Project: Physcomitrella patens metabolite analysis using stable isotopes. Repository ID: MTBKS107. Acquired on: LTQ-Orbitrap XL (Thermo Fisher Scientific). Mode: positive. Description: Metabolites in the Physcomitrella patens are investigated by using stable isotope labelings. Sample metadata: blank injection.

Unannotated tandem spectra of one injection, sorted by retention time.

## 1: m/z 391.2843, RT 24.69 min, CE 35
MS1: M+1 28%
(149.0566, 100)  (150.1331, 5)  (166.9717, 22)  (279.0113, 32)  (309.1791, 4)  (326.9190, 10)  (344.9946, 4)  (373.0589, 5).

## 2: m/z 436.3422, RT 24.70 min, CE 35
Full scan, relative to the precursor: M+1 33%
(355.1466, 8)  (373.0174, 9)  (390.4638, 16)  (391.1644, 100).

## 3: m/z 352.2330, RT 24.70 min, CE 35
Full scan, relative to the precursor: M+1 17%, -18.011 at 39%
(111.0395, 8)  (113.0765, 18)  (123.1643, 15)  (125.0645, 9)  (131.1126, 8)  (141.1755, 9)  (179.2225, 23)  (183.1334, 8)  (230.8824, 7)  (270.9989, 7)  (287.8857, 5)  (288.9067, 100)  (293.1855, 5)  (305.3228, 6)  (307.2929, 18)  (311.1719, 35)  (324.0944, 5)  (334.0324, 53).

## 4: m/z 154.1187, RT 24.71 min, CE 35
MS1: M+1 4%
(81.9784, 5)  (92.0319, 8)  (92.9930, 8)  (100.0385, 4)  (111.1379, 12)  (113.1109, 100)  (113.8910, 15)  (124.1426, 8)  (130.8323, 4)  (132.8485, 38)  (136.0428, 31)  (150.9357, 6).

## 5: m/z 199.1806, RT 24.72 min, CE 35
(100.0938, 27)  (158.0458, 100)  (181.0312, 20).

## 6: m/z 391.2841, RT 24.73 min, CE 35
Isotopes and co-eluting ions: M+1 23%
(149.0627, 100)  (150.1129, 5)  (166.9755, 23)  (278.9182, 36)  (309.2051, 5)  (327.1028, 10)  (329.0928, 4)  (344.9888, 7)  (347.0131, 7)  (373.0644, 5).

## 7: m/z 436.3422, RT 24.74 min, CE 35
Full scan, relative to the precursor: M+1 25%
(355.0440, 9)  (373.0052, 9)  (391.2390, 100).

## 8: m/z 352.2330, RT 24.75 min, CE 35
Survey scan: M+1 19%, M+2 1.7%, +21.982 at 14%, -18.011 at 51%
(110.9740, 13)  (114.1529, 10)  (123.1127, 26)  (125.0836, 19)  (131.0934, 16)  (179.1106, 8)  (181.1665, 7)  (239.1568, 11)  (254.7440, 8)  (270.7304, 8)  (288.8123, 100)  (290.1735, 8)  (306.0481, 8)  (307.0059, 34)  (307.9932, 7)  (310.9132, 33)  (330.3447, 7)  (334.1559, 66).

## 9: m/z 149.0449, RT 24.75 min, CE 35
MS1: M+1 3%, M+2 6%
(121.0891, 5)  (133.0756, 100).

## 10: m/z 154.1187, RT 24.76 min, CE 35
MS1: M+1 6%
(69.0497, 9)  (71.0561, 4)  (90.8667, 4)  (93.1035, 8)  (94.0442, 14)  (96.0524, 5)  (109.9863, 100)  (113.1097, 32)  (117.0114, 5)  (125.0533, 4)  (126.1042, 43)  (136.0042, 31)  (143.1067, 15).

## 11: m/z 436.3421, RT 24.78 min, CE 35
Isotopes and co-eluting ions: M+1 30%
(355.1327, 14)  (372.9671, 11)  (391.2013, 100)  (394.9015, 4).

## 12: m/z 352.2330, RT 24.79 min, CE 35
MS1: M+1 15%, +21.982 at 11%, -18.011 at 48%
(101.1397, 4)  (113.0668, 8)  (115.0562, 10)  (123.1426, 10)  (131.1288, 5)  (135.1673, 6)  (231.0176, 5)  (254.9342, 6)  (271.1525, 10)  (278.2274, 6)  (288.7383, 100)  (306.3048, 9)  (306.9868, 21)  (311.1115, 35)  (328.4052, 4)  (334.1695, 43)  (335.0623, 14)  (337.1661, 8).

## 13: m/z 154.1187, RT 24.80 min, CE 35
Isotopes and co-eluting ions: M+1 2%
(69.0328, 8)  (91.0233, 7)  (92.9849, 5)  (94.0402, 5)  (110.0462, 100)  (110.8775, 28)  (113.1075, 97)  (114.0056, 19)  (124.0583, 18)  (127.0624, 7)  (128.1489, 19)  (132.9637, 14)  (136.1257, 63)  (136.9751, 11).

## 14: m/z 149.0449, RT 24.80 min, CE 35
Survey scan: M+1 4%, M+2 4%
(121.1636, 5)  (132.9894, 100).

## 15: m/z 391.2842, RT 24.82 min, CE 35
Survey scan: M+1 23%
(149.0619, 100)  (166.9542, 22)  (278.9418, 40)  (279.9245, 5)  (309.2026, 5)  (327.0134, 11)  (329.1336, 4)  (344.9823, 7)  (347.0339, 5)  (349.8762, 4).

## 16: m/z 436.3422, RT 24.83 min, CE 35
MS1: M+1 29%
(355.0821, 8)  (390.9857, 100).

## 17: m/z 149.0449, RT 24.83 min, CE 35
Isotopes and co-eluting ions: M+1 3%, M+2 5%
(121.0829, 4)  (133.0344, 100).

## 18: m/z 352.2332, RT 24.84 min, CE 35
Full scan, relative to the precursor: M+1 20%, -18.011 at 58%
(111.1146, 21)  (113.1418, 25)  (131.0267, 16)  (137.1426, 9)  (139.1293, 9)  (141.1176, 11)  (215.1759, 12)  (230.0957, 8)  (230.7816, 25)  (280.3017, 7)  (286.8610, 7)  (288.2368, 47)  (288.9206, 100)  (306.8139, 36)  (307.8348, 8)  (309.0062, 6)  (311.0877, 29)  (334.1834, 59).

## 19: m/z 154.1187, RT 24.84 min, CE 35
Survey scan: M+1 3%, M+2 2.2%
(57.0568, 5)  (71.0474, 30)  (91.1098, 14)  (91.8974, 23)  (110.0298, 100)  (111.0932, 15)  (113.1382, 94)  (114.0316, 14)  (118.0590, 7)  (122.1114, 5)  (126.9894, 6)  (129.1717, 7)  (131.0534, 7)  (136.0738, 27)  (137.0940, 9)  (139.8898, 8)  (144.9185, 23).

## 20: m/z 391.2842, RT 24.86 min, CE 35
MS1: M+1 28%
(149.0647, 100)  (166.9559, 25)  (259.9854, 10)  (260.8080, 9)  (278.9847, 33)  (280.1026, 4)  (309.1575, 5)  (310.8491, 4)  (327.0455, 14)  (344.9825, 6)  (372.1641, 6)  (373.1107, 4).

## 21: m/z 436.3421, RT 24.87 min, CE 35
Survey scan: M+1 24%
(355.1488, 13)  (391.1552, 100)  (418.1624, 5).

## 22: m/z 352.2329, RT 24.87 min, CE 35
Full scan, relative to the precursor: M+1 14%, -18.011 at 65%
(113.1297, 39)  (123.0338, 51)  (136.9875, 10)  (141.0434, 29)  (170.8641, 14)  (177.0921, 11)  (179.0756, 30)  (231.0350, 21)  (270.7394, 12)  (278.1846, 10)  (288.3482, 98)  (288.9897, 100)  (307.1111, 22)  (308.1840, 9)  (309.1279, 10)  (311.0368, 67)  (334.0868, 97)  (335.2899, 14).

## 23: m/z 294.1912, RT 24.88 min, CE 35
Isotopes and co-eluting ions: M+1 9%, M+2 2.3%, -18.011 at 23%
(230.1222, 6)  (231.0122, 16)  (249.2351, 100)  (275.9687, 11)  (276.7016, 9).

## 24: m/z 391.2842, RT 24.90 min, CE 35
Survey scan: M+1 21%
(149.0327, 100)  (167.0582, 22)  (260.2208, 15)  (260.9396, 6)  (278.9067, 35)  (327.1064, 11)  (344.9394, 5)  (347.1042, 4)  (349.9851, 4).

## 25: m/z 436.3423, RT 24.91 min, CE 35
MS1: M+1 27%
(355.1842, 12)  (372.9287, 8)  (390.2289, 11)  (391.1347, 100)  (418.1386, 6).

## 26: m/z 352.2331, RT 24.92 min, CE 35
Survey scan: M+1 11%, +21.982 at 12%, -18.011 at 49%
(112.9836, 21)  (123.1366, 23)  (125.1049, 8)  (136.9548, 13)  (139.1563, 16)  (179.0368, 19)  (231.0772, 9)  (254.9675, 15)  (278.2003, 7)  (288.2759, 63)  (289.0524, 94)  (306.7829, 14)  (310.7385, 28)  (311.3829, 40)  (317.0153, 16)  (328.9980, 30)  (334.1260, 100)  (338.2123, 18).

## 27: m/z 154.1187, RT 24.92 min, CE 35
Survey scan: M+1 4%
(69.0494, 16)  (71.0191, 21)  (83.0293, 8)  (95.0254, 23)  (98.0733, 18)  (100.9134, 10)  (108.1223, 8)  (109.8961, 100)  (110.9732, 22)  (112.0650, 38)  (113.0346, 100)  (113.9745, 9)  (123.8589, 4)  (125.9986, 53)  (130.8799, 10)  (132.9198, 56)  (140.9677, 7)  (143.1222, 18).

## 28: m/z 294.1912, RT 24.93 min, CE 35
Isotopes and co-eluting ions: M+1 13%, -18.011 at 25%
(101.0540, 4)  (230.8532, 18)  (249.0596, 100)  (276.2206, 7).

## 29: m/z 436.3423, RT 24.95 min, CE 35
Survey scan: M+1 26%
(355.2137, 7)  (390.4179, 21)  (391.0534, 100).

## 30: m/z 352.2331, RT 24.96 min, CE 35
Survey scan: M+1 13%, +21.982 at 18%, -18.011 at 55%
(113.1487, 37)  (123.1270, 43)  (125.0622, 10)  (130.8809, 20)  (137.1807, 16)  (139.0139, 15)  (151.1581, 10)  (157.0844, 11)  (161.1438, 10)  (231.0599, 14)  (254.7697, 29)  (288.3226, 58)  (289.0105, 86)  (306.2191, 22)  (307.1729, 39)  (311.0060, 69)  (334.2025, 100)  (335.0858, 24).
